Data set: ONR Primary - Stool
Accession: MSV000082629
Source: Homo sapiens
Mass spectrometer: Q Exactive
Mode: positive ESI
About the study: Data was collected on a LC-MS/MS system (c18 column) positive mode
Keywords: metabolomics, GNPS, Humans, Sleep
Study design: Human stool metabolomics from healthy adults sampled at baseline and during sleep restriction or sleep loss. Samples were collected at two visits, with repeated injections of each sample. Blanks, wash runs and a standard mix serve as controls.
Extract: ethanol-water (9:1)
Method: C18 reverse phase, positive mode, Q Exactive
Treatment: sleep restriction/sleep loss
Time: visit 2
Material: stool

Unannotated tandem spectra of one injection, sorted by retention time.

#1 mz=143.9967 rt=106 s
{"mz": [122.0192, 120.9808, 120.0234, 102.9701, 97.0076, 84.9597],
 "rel": [38, 9, 28, 16, 10, 100]}

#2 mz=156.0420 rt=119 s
{"mz": [156.0415, 140.0461, 131.9741, 115.9637, 114.9663, 113.9634, 95.0488, 90.9476, 74.9379, 72.9373],
 "rel": [39, 6, 39, 30, 7, 100, 9, 39, 6, 75]}

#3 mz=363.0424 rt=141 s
{"mz": [363.0435, 353.0586, 335.0482, 317.0381, 226.0497, 208.0389],
 "rel": [43, 100, 46, 4, 8, 26]}

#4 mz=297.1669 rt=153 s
{"mz": [297.1656, 286.3574, 171.1212, 88.9550],
 "rel": [100, 4, 4, 3]}

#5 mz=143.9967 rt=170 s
{"mz": [122.0191, 120.9807, 120.0235, 102.9702, 97.0075, 84.9597],
 "rel": [47, 11, 25, 23, 10, 100]}

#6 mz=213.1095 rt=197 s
{"mz": [213.1099, 195.1319, 145.0416, 119.0489, 88.0760, 71.0751, 59.9844],
 "rel": [100, 7, 7, 6, 10, 5, 5]}

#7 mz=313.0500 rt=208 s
{"mz": [313.0526, 295.0802, 204.0436, 152.0424, 151.0390, 142.0052, 124.0874, 109.0282, 81.0336],
 "rel": [29, 15, 34, 5, 100, 7, 9, 5, 15]}

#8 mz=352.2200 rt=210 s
{"mz": [352.2183, 333.2029, 171.0619, 133.0548, 119.9220, 85.1079],
 "rel": [100, 10, 5, 5, 5, 4]}

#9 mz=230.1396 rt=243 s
{"mz": [230.1402, 210.9215, 195.0677, 148.0866, 84.9598, 83.0852],
 "rel": [100, 7, 13, 11, 8, 8]}

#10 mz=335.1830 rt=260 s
{"mz": [335.1822, 106.8699, 69.0903],
 "rel": [100, 6, 6]}

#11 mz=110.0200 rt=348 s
{"mz": [96.0093, 87.0041, 81.0700, 72.9375, 67.0545],
 "rel": [9, 100, 4, 5, 11]}

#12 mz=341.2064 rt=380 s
{"mz": [341.2062, 323.1938, 71.8956, 62.9822],
 "rel": [100, 19, 4, 15]}

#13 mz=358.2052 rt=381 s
{"mz": [353.1995, 335.1894, 317.1783, 130.9090, 63.0364],
 "rel": [12, 100, 45, 5, 4]}

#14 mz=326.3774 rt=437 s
{"mz": [326.3783, 277.0652, 89.0597, 64.0181],
 "rel": [100, 4, 19, 4]}

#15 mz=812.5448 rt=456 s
{"mz": [717.6906, 491.9511, 292.3472, 281.8785, 207.9978, 185.0767, 184.0733, 146.9816, 135.8870, 120.9660, 110.8847, 104.9615, 86.0964],
 "rel": [5, 5, 6, 6, 65, 5, 100, 56, 6, 20, 5, 5, 44]}

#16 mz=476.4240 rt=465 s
{"mz": [476.4238, 421.0686, 261.2661, 251.0464, 98.9842, 78.0193],
 "rel": [53, 9, 6, 12, 100, 7]}

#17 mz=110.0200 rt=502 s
{"mz": [97.0094, 96.0092, 93.0447, 88.0043, 87.0040, 77.9987, 72.9373, 69.0450],
 "rel": [4, 14, 4, 6, 100, 6, 6, 7]}

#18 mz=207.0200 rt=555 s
{"mz": [184.0013, 165.1133, 133.9745, 115.9640],
 "rel": [12, 10, 44, 100]}

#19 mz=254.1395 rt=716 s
{"mz": [254.1397, 220.8835, 213.1131, 172.0877, 124.9068, 51.0645],
 "rel": [100, 13, 10, 10, 7, 5]}

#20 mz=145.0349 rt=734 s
{"mz": [122.0191, 121.9660, 102.9703, 97.0076, 84.9597, 62.9293],
 "rel": [100, 34, 5, 11, 24, 7]}
